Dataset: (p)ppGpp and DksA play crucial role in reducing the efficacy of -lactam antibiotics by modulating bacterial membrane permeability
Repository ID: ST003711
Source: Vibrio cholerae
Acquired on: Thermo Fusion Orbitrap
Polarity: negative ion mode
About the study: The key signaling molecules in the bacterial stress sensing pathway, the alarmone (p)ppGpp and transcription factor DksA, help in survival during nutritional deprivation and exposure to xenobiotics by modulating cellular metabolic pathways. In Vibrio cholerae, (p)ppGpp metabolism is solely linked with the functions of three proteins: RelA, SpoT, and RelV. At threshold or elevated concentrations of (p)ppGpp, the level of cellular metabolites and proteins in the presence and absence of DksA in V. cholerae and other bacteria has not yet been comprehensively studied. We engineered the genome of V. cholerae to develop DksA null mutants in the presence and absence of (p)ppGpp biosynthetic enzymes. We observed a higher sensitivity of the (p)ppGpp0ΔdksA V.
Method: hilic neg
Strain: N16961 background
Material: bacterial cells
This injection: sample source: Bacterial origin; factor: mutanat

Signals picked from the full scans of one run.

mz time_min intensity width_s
656.9968 7.43 1.6e6 21
574.9937 7.43 1.5e6 23
739.0001 7.43 1.2e6 21
821.0034 7.43 1.1e6 19
619.0200 7.43 1.0e6 23
903.0066 7.43 9.8e5 19
697.9987 7.43 4.4e5 19
591.0251 7.43 3.4e5 23
926.9680 7.43 2.2e5 23
862.0050 7.43 2.2e5 18
709.9793 7.43 2.1e5 19
791.9824 7.43 1.9e5 18
668.9777 7.43 1.8e5 23
627.9761 7.43 1.5e5 23
832.9841 7.43 1.5e5 19
608.9902 7.43 1.4e5 23
888.9910 7.43 1.4e5 21
865.0299 7.43 1.3e5 23
873.9861 7.43 1.2e5 16
903.5088 7.43 1.1e5 18
809.5250 7.43 1.0e5 12
843.0167 7.43 1.0e5 12
768.5232 7.43 1.0e5 14
802.0152 7.43 9.6e4 16
140.5737 7.43 9.4e4 12
854.9981 7.43 9.4e4 18
947.0328 7.43 8.6e4 18
605.0045 7.43 8.3e4 25
751.4821 7.43 8.3e4 19
884.0185 7.43 7.9e4 11
955.9893 7.43 7.6e4 18
784.9749 7.43 7.4e4 18
895.9992 7.43 7.2e4 14
792.4838 7.43 7.1e4 19
645.0166 7.43 6.7e4 12
553.9881 7.43 6.7e4 21
702.9714 7.43 6.7e4 23
780.5033 7.46 1.4e5 14
140.5722 7.46 1.4e5 26
891.5278 7.46 8.8e4 14
920.0474 7.46 8.7e4 11
813.9964 7.46 7.8e4 16
305.0233 7.49 3.3e7 23
387.0263 7.49 2.7e7 23
469.0293 7.49 1.8e7 21
551.0325 7.49 1.3e7 19
633.0355 7.49 7.5e6 19
715.0386 7.49 4.4e6 18
537.0168 7.49 1.6e6 23
797.0420 7.49 1.4e6 18
224.0234 7.49 1.2e6 26
879.0453 7.49 7.0e5 18
701.0232 7.49 6.5e5 23
985.0101 7.49 5.9e5 18
961.0490 7.49 3.8e5 16
780.0017 7.49 3.3e5 18
615.9954 7.49 2.9e5 21
783.0264 7.49 2.5e5 21
809.0225 7.49 2.4e5 14
850.0242 7.49 2.3e5 12
727.0198 7.49 2.2e5 12
891.0263 7.49 2.0e5 12
944.0082 7.49 1.6e5 14
932.0277 7.49 1.5e5 14
698.5002 7.49 1.3e5 19
686.0181 7.49 1.3e5 14
778.9927 7.49 1.3e5 26
731.9925 7.49 1.1e5 21
973.0293 7.49 1.1e5 12
838.0441 7.49 1.0e5 14
821.5054 7.49 9.7e4 16
862.5071 7.49 9.0e4 16
944.5102 7.49 8.0e4 11
210.0078 7.49 8.0e4 26
720.0116 7.49 6.8e4 16
761.0137 7.49 6.3e4 16
973.5312 7.49 6.3e4 11
879.5474 7.49 6.2e4 12
768.0213 7.52 2.7e5 12
140.9965 7.52 2.7e5 12
225.0242 7.52 2.5e5 26
750.9809 7.52 1.7e5 21
657.4987 7.52 1.2e5 21
727.5215 7.52 8.3e4 11
143.0231 7.52 7.0e4 28
263.0127 7.55 1.9e6 28
403.0002 7.55 9.3e5 7
485.0033 7.55 9.2e5 7
567.0064 7.55 8.5e5 7
320.9971 7.55 7.2e5 7
649.0096 7.55 5.5e5 9
116.9723 7.55 4.0e5 35
731.0128 7.55 3.5e5 7
672.9711 7.55 1.8e5 7
590.9678 7.55 1.8e5 9
813.0155 7.55 1.6e5 7
754.9744 7.55 1.4e5 7
524.9959 7.55 1.3e5 7
470.9876 7.55 1.2e5 7
552.9909 7.55 1.2e5 7
